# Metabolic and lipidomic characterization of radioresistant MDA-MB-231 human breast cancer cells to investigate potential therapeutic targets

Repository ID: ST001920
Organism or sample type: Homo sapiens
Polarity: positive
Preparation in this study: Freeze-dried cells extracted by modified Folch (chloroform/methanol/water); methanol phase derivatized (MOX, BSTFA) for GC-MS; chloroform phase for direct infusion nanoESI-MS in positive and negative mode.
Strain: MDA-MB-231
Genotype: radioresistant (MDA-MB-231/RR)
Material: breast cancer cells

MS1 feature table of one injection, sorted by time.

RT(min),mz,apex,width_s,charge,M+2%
0.98,562.6,2.6e4,2,-,-
0.98,1019.7,2.3e4,1,-,-
0.98,744.3,2.2e4,5,-,-
0.98,632.9,2.0e4,3,-,-
0.98,759.1,3.6e4,11,-,-
0.98,641.1,3.1e4,4,-,-
0.98,627.1,3.0e4,15,-,-
0.98,522.2,2.5e4,6,-,-
0.98,831.3,2.3e4,7,-,-
0.98,606.7,2.3e4,2,-,-
0.98,585.1,3.2e4,6,-,-
0.98,734.6,3.0e4,4,-,-
0.98,829.1,2.8e4,2,-,-
0.98,704.4,2.8e4,5,-,-
0.98,638.5,2.1e4,1,-,-
0.98,812.1,2.0e4,4,1,-
0.99,593.4,3.4e4,1,-,-
0.99,531.9,2.7e4,1,-,-
0.99,718.7,2.4e4,2,-,-
0.99,706.6,2.4e4,7,-,-
0.99,591.4,2.4e4,3,-,-
0.99,625.8,2.3e4,7,-,-
0.99,823.3,2.3e4,1,-,-
0.99,808.6,3.0e4,7,-,-
0.99,504.6,2.4e4,10,-,-
0.99,598.3,2.2e4,3,-,-
0.99,943.7,2.1e4,3,-,-
0.99,641.7,2.0e4,6,-,-
0.99,985.5,3.3e4,1,-,-
0.99,508.7,3.2e4,9,1,-
0.99,746.3,2.9e4,7,-,-
0.99,808.5,2.7e4,8,-,-
0.99,799.9,3.9e4,6,-,-
0.99,583.2,2.0e4,3,-,-
1.00,816.8,4.2e4,6,-,-
1.00,789.7,3.6e4,7,-,-
1.00,823.1,3.1e4,4,-,-
1.00,775.5,2.6e4,3,-,-
1.00,1168.4,2.5e4,5,1,-
1.00,591.0,2.3e4,6,-,-
